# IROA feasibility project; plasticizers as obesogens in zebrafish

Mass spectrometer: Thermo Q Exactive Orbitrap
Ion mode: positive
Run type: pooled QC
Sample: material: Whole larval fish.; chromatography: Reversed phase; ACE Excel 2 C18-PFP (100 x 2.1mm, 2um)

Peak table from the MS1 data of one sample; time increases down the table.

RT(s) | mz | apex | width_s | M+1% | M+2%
104 | 338.144 | 1.5e5 | 2 | - | -
104 | 213.544 | 1.4e5 | 2 | - | -
104 | 158.029 | 1.4e5 | 2 | - | -
104 | 232.012 | 3.3e5 | 3 | - | -
104 | 230.045 | 2.1e5 | 3 | - | -
105 | 84.044 | 1.0e6 | 3 | 5 | -
105 | 189.123 | 7.1e5 | 3 | 8 | -
105 | 281.073 | 5.9e5 | 3 | 11 | -
105 | 70.012 | 3.6e5 | 1 | - | -
105 | 131.047 | 2.5e5 | 3 | - | -
105 | 208.063 | 2.1e5 | 3 | - | -
105 | 177.522 | 1.4e5 | 3 | - | -
106 | 298.076 | 1.1e6 | 3 | 12 | 1
106 | 504.051 | 3.4e5 | 3 | 18 | -
106 | 252.530 | 2.2e5 | 3 | 15 | -
106 | 382.029 | 2.1e5 | 3 | - | -
106 | 170.032 | 1.3e6 | 4 | - | -
106 | 70.013 | 3.4e5 | 3 | - | -
106 | 375.010 | 5.4e5 | 3 | 15 | -
106 | 543.036 | 3.9e5 | 3 | 20 | -
106 | 390.983 | 2.0e5 | 3 | 24 | 14
106 | 217.527 | 1.8e5 | 3 | - | -
107 | 191.017 | 1.3e6 | 3 | 6 | -
107 | 252.988 | 7.3e5 | 5 | 7 | -
107 | 142.025 | 4.8e5 | 4 | - | -
107 | 188.128 | 3.3e5 | 4 | 12 | -
107 | 356.037 | 2.6e5 | 3 | 38 | -
107 | 359.045 | 2.0e5 | 3 | 27 | -
107 | 204.098 | 1.6e5 | 3 | - | -
107 | 353.058 | 1.3e5 | 3 | - | -
107 | 168.028 | 3.7e5 | 4 | - | -
107 | 266.983 | 1.4e5 | 5 | - | -
107 | 225.525 | 1.6e5 | 3 | - | -
107 | 83.060 | 1.3e6 | 6 | - | -
107 | 270.998 | 6.4e5 | 5 | - | -
107 | 197.014 | 4.3e5 | 4 | - | -
107 | 272.023 | 2.7e5 | 3 | 23 | -
107 | 208.523 | 2.3e5 | 4 | - | -
107 | 294.013 | 2.0e5 | 5 | 12 | -
107 | 206.020 | 1.6e5 | 3 | 15 | -
107 | 268.960 | 1.5e5 | 5 | - | -
108 | 96.044 | 1.8e5 | 2 | - | -
108 | 162.024 | 1.9e5 | 5 | - | -
110 | 210.060 | 7.6e5 | 4 | 6 | 2
110 | 215.016 | 6.6e5 | 3 | 9 | -
110 | 175.024 | 2.7e5 | 4 | - | -
110 | 193.034 | 1.8e5 | 4 | - | -
110 | 157.013 | 1.4e5 | 4 | - | -
110 | 129.018 | 7.9e5 | 4 | 6 | -
110 | 154.047 | 4.6e5 | 3 | 5 | -
110 | 147.029 | 4.0e5 | 4 | 6 | -
110 | 145.513 | 5.3e5 | 3 | - | -
110 | 139.002 | 1.4e5 | 4 | - | -
110 | 154.518 | 2.5e5 | 4 | - | -
110 | 96.044 | 2.3e5 | 7 | 7 | -
111 | 132.065 | 5.7e5 | 8 | 6 | -
111 | 114.055 | 4.6e5 | 4 | 7 | -
112 | 147.076 | 2.7e5 | 4 | - | -
113 | 115.050 | 1.6e5 | 4 | - | -
114 | 120.024 | 1.6e5 | 56 | - | -
114 | 102.034 | 4.0e5 | 39 | - | -
115 | 156.079 | 1.6e5 | 4 | - | -
115 | 109.076 | 1.1e6 | 3 | 6 | -
115 | 177.063 | 6.7e5 | 3 | 8 | -
115 | 150.052 | 1.8e5 | 3 | 5 | -
116 | 175.107 | 8.7e5 | 3 | 8 | -
116 | 100.033 | 2.8e5 | 18 | - | -
117 | 139.050 | 7.7e5 | 4 | 7 | -
117 | 199.046 | 1.4e5 | 3 | - | -
118 | 138.043 | 8.1e5 | 3 | - | -
118 | 175.002 | 6.6e5 | 5 | 5 | 8
118 | 273.084 | 6.3e5 | 3 | 11 | -
118 | 220.998 | 2.2e5 | 4 | 7 | -
118 | 117.519 | 1.8e5 | 3 | - | -
118 | 83.060 | 8.6e5 | 6 | - | -
118 | 182.104 | 6.8e5 | 5 | 8 | -
118 | 152.070 | 4.5e5 | 4 | - | -
118 | 188.128 | 3.9e5 | 4 | 10 | -
118 | 183.051 | 3.6e5 | 4 | 7 | -
118 | 126.524 | 3.5e5 | 4 | - | -
121 | 116.053 | 5.6e5 | 4 | - | -
121 | 99.044 | 1.8e5 | 4 | 7 | -
122 | 117.055 | 3.7e5 | 4 | 6 | -
122 | 139.037 | 1.8e5 | 3 | 8 | -
123 | 157.097 | 3.9e5 | 4 | 8 | -
123 | 189.007 | 8.0e5 | 4 | 5 | -
123 | 204.979 | 7.6e5 | 4 | 6 | 5
123 | 176.052 | 5.6e5 | 2 | 14 | -
123 | 247.049 | 2.2e5 | 3 | 7 | -
123 | 101.523 | 2.2e5 | 3 | - | -
123 | 293.054 | 1.8e5 | 3 | 12 | -
123 | 184.992 | 1.6e5 | 4 | - | -
123 | 179.079 | 1.6e5 | 3 | - | -
123 | 133.535 | 1.6e5 | 3 | - | -
123 | 143.002 | 1.4e5 | 3 | - | -
124 | 113.031 | 1.2e6 | 4 | - | -
124 | 105.055 | 9.9e5 | 3 | 4 | -
124 | 149.019 | 5.3e5 | 3 | 5 | -
124 | 124.028 | 5.3e5 | 3 | - | -
124 | 110.528 | 4.3e5 | 3 | - | -
